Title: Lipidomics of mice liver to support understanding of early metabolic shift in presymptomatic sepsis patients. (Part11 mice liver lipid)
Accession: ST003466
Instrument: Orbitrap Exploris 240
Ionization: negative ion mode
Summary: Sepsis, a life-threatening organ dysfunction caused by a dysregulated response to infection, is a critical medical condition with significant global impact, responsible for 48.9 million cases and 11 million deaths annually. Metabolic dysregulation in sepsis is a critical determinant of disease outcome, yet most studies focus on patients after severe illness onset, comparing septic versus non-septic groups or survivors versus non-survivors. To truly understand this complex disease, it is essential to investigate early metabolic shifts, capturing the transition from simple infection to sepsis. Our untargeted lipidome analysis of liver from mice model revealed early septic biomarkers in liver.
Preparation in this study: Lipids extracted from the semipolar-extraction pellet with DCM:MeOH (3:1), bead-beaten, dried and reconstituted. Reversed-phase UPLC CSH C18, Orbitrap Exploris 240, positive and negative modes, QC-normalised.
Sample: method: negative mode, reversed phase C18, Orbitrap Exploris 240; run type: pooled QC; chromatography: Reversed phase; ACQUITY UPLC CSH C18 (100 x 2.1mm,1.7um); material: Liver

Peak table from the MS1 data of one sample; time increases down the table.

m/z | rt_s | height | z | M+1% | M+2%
203.087 | 540 | 1.9e5 | - | - | -
955.231 | 540 | 1.6e5 | - | - | -
993.574 | 540 | 1.5e5 | 1 | 70 | -
202.079 | 541 | 8.9e5 | - | - | -
745.116 | 541 | 2.8e5 | - | - | -
998.524 | 541 | 1.8e5 | - | - | -
463.114 | 541 | 1.8e5 | - | - | -
882.604 | 541 | 1.7e5 | - | - | -
1050.152 | 541 | 1.7e5 | - | - | -
1028.522 | 541 | 1.6e5 | 1 | 46 | -
977.171 | 542 | 9.0e5 | 1 | 79 | 77
970.203 | 542 | 7.6e5 | 1 | 77 | 84
868.562 | 542 | 6.2e5 | - | - | -
1009.552 | 542 | 6.2e5 | - | - | -
461.116 | 542 | 5.5e5 | - | - | -
889.197 | 542 | 5.2e5 | - | - | -
655.068 | 542 | 4.4e5 | 1 | 58 | 42
948.585 | 542 | 4.0e5 | - | - | -
863.162 | 542 | 3.9e5 | 1 | 74 | 60
891.197 | 542 | 3.9e5 | 1 | 61 | 26
1071.167 | 542 | 3.9e5 | - | - | -
982.116 | 542 | 3.3e5 | 1 | 79 | 38
933.204 | 542 | 3.1e5 | - | - | -
935.202 | 542 | 2.7e5 | 1 | 74 | 43
935.112 | 542 | 1.8e5 | 1 | 94 | -
1000.090 | 542 | 1.5e5 | - | - | -
752.523 | 542 | 1.4e6 | 1 | 47 | 14
943.184 | 542 | 1.3e6 | 1 | 82 | 104
953.122 | 542 | 9.2e5 | 1 | 85 | 82
1073.166 | 542 | 3.6e5 | - | - | -
667.141 | 542 | 2.8e5 | 1 | 67 | -
595.098 | 542 | 2.2e5 | 1 | 60 | 42
981.114 | 542 | 2.2e5 | - | - | -
801.127 | 543 | 3.1e5 | 1 | 78 | 68
981.171 | 543 | 2.0e5 | 1 | 50 | -
790.539 | 544 | 2.3e5 | 1 | 62 | -
1006.123 | 544 | 1.0e6 | 1 | 97 | 87
235.926 | 544 | 2.9e5 | - | - | -
999.092 | 544 | 2.8e5 | - | - | -
1074.167 | 544 | 2.2e5 | - | - | -
239.949 | 544 | 1.7e5 | - | - | -
1042.123 | 544 | 1.5e5 | - | - | -
1051.151 | 544 | 1.5e5 | - | - | -
1072.168 | 545 | 3.5e5 | - | - | -
957.120 | 545 | 2.3e5 | - | - | -
904.606 | 546 | 4.1e5 | 1 | 55 | 22
846.547 | 546 | 3.6e5 | 1 | 51 | 20
908.517 | 546 | 2.1e5 | 1 | 54 | -
748.528 | 546 | 7.1e5 | 1 | 49 | 13
766.539 | 546 | 6.4e5 | 1 | 55 | 26
254.957 | 547 | 1.5e5 | - | - | -
1113.135 | 548 | 1.7e5 | 1 | 97 | 92
207.837 | 549 | 1.6e5 | - | - | -
1037.120 | 553 | 2.3e5 | 1 | 93 | 97
219.845 | 554 | 3.5e5 | - | - | -
221.842 | 554 | 2.4e5 | - | - | -
205.840 | 554 | 1.5e5 | - | - | -
341.049 | 558 | 4.3e5 | 1 | 15 | -
854.591 | 558 | 4.0e5 | 1 | 49 | 16
791.542 | 559 | 1.6e5 | 1 | 32 | -
204.974 | 560 | 2.4e5 | - | - | -
256.955 | 560 | 1.4e6 | - | - | -
299.002 | 561 | 7.1e5 | - | - | -
790.539 | 561 | 2.9e5 | - | - | -
252.997 | 561 | 2.5e5 | - | - | -
493.242 | 562 | 9.3e5 | 1 | 28 | -
1199.121 | 562 | 1.6e5 | 1 | 108 | -
877.214 | 562 | 3.1e5 | - | - | -
879.214 | 562 | 2.7e5 | 1 | 62 | 28
888.537 | 564 | 3.2e5 | - | - | -
936.539 | 564 | 2.5e5 | 1 | 33 | -
956.522 | 564 | 2.0e5 | - | - | -
1009.548 | 564 | 1.9e5 | - | - | -
950.507 | 564 | 1.7e5 | 1 | 85 | -
1071.512 | 564 | 1.7e5 | - | - | -
941.553 | 564 | 3.7e5 | - | - | -
821.566 | 564 | 3.5e5 | 1 | 51 | -
953.506 | 564 | 3.1e5 | 1 | 70 | 29
864.534 | 564 | 1.6e5 | - | - | -
797.549 | 564 | 1.5e5 | - | - | -
1101.252 | 564 | 1.5e5 | 1 | 76 | 87
1138.497 | 564 | 1.4e5 | - | - | -
794.547 | 565 | 9.4e5 | 1 | 50 | -
918.555 | 565 | 3.4e5 | 1 | 60 | -
878.215 | 565 | 2.8e5 | - | - | -
1132.479 | 565 | 2.1e5 | 1 | 71 | -
992.494 | 565 | 1.8e5 | - | - | -
1131.133 | 565 | 1.6e5 | 1 | 86 | 87
1021.494 | 565 | 1.5e5 | - | - | -
1064.491 | 566 | 2.5e5 | 1 | 73 | 32
924.511 | 566 | 2.3e5 | 1 | 62 | -
934.533 | 566 | 1.4e6 | 1 | 55 | -
1002.520 | 566 | 7.7e5 | 1 | 53 | 25
862.534 | 566 | 4.2e5 | 1 | 53 | -
728.523 | 567 | 4.8e5 | 1 | 44 | -
796.547 | 567 | 3.7e5 | - | - | -
804.477 | 567 | 2.4e5 | - | - | -
1018.494 | 567 | 1.8e5 | - | - | -
966.550 | 567 | 1.7e5 | - | - | -
957.532 | 567 | 1.7e5 | - | - | -
804.496 | 567 | 1.5e5 | - | - | -
202.079 | 568 | 1.4e6 | 1 | 12 | -
940.549 | 568 | 7.4e5 | - | - | -
863.163 | 568 | 6.7e5 | - | - | -
746.117 | 568 | 3.3e5 | - | - | -
995.075 | 568 | 2.3e5 | - | - | -
963.128 | 568 | 1.8e5 | - | - | -
744.553 | 568 | 1.6e5 | - | - | -
655.068 | 568 | 5.4e5 | 1 | 67 | 45
1070.509 | 568 | 3.8e5 | - | - | -
747.116 | 568 | 2.7e5 | 1 | 52 | -
889.251 | 568 | 2.4e5 | 1 | 83 | -
1020.497 | 568 | 1.5e5 | - | - | -
1024.199 | 569 | 1.2e6 | 1 | 39 | -
889.197 | 569 | 8.7e5 | 1 | 85 | 81
856.538 | 569 | 5.0e5 | 1 | 48 | -
952.507 | 569 | 2.8e5 | - | - | -
203.087 | 569 | 2.4e5 | - | - | -
889.545 | 569 | 2.1e5 | 1 | 49 | -
667.140 | 569 | 1.9e5 | 1 | 64 | -
1014.193 | 569 | 1.6e5 | 1 | 58 | -
940.489 | 569 | 1.6e5 | - | - | -
990.166 | 570 | 9.9e5 | 1 | 83 | 70
922.151 | 570 | 9.9e5 | - | - | -
947.180 | 570 | 9.7e5 | - | - | -
923.149 | 570 | 9.3e5 | 1 | 49 | -
933.215 | 570 | 9.2e5 | 1 | 85 | 88
876.146 | 570 | 7.1e5 | 1 | 77 | -
864.164 | 570 | 5.4e5 | - | - | -
865.162 | 570 | 5.2e5 | 1 | 51 | 22
745.115 | 570 | 4.4e5 | - | - | -
1011.195 | 570 | 4.2e5 | 1 | 88 | -
975.264 | 570 | 3.2e5 | 1 | 87 | 61
879.141 | 570 | 2.3e5 | 1 | 40 | -
972.106 | 570 | 1.4e6 | 1 | 62 | 51
980.135 | 570 | 1.2e6 | 1 | 91 | -
970.109 | 570 | 1.1e6 | 1 | 72 | -
998.095 | 570 | 9.3e5 | 1 | 71 | -
997.097 | 570 | 7.9e5 | - | - | -
996.094 | 570 | 7.5e5 | - | - | -
962.083 | 570 | 3.2e5 | - | - | -
1004.219 | 570 | 2.6e5 | 1 | 86 | 76
849.111 | 570 | 2.3e5 | 1 | 84 | 72
963.116 | 570 | 2.3e5 | 1 | 90 | -
996.186 | 570 | 2.2e5 | 1 | 33 | -
1001.094 | 570 | 2.1e5 | 1 | 49 | -
1032.117 | 570 | 2.0e5 | 1 | 38 | -
1031.120 | 570 | 1.5e5 | - | - | -
921.150 | 572 | 1.2e6 | - | - | -
925.148 | 572 | 2.9e5 | - | - | -
960.078 | 572 | 1.6e5 | - | - | -
970.203 | 572 | 9.0e5 | 1 | 82 | 75
875.145 | 572 | 7.7e5 | - | - | -
1000.094 | 572 | 3.5e5 | - | - | -
1013.192 | 572 | 2.4e5 | - | - | -
948.180 | 573 | 5.3e5 | 1 | 60 | 30
1038.121 | 573 | 2.6e5 | 1 | 86 | -
1080.143 | 573 | 1.8e5 | 1 | 97 | 104
963.125 | 573 | 2.2e5 | - | - | -
1051.190 | 573 | 2.2e5 | 1 | 93 | 79
968.187 | 573 | 1.6e5 | - | - | -
767.542 | 573 | 1.5e5 | - | - | -
1095.219 | 574 | 3.8e5 | 1 | 104 | 94
1017.201 | 574 | 2.3e5 | 1 | 99 | 105
219.845 | 574 | 2.1e5 | - | - | -
1046.222 | 574 | 1.5e5 | 1 | 67 | -
981.226 | 576 | 7.2e5 | - | - | -
766.539 | 576 | 3.5e5 | - | - | -
579.070 | 576 | 1.5e5 | - | - | -
595.100 | 577 | 9.3e5 | 1 | 53 | 38
801.126 | 577 | 7.6e5 | 1 | 76 | -
982.226 | 577 | 7.3e5 | 1 | 83 | 45
652.473 | 577 | 4.7e5 | 1 | 39 | -
572.481 | 577 | 1.4e6 | 1 | 41 | 32
671.398 | 577 | 3.9e5 | 1 | 45 | -
681.427 | 577 | 3.0e5 | 1 | 38 | -
661.369 | 577 | 1.5e5 | 1 | 59 | 62
599.500 | 578 | 8.4e5 | 1 | 39 | 12
1030.159 | 578 | 2.1e5 | - | - | -
595.488 | 578 | 1.6e5 | 1 | 45 | -
985.552 | 579 | 5.8e5 | 1 | 42 | 11
249.978 | 579 | 3.2e5 | - | - | -
1053.539 | 579 | 2.7e5 | - | - | -
231.932 | 579 | 2.1e5 | - | - | -
225.897 | 579 | 1.7e5 | - | - | -
371.065 | 579 | 1.7e5 | - | - | -
673.396 | 579 | 1.5e5 | - | - | -
988.484 | 580 | 4.0e5 | 1 | 58 | -
888.504 | 580 | 2.5e5 | - | - | -
938.552 | 580 | 2.3e5 | - | - | -
968.571 | 580 | 1.9e5 | - | - | -
874.500 | 580 | 1.8e5 | - | - | -
920.497 | 581 | 1.0e6 | 1 | 54 | -
844.562 | 581 | 6.6e5 | 1 | 60 | -
990.566 | 581 | 4.1e5 | - | - | -
951.233 | 581 | 3.5e5 | 1 | 86 | 86
998.076 | 581 | 2.9e5 | 1 | 60 | -
1013.089 | 581 | 1.1e6 | 1 | 100 | 94
743.138 | 581 | 7.9e5 | 1 | 63 | 51
995.076 | 581 | 4.9e5 | - | - | -
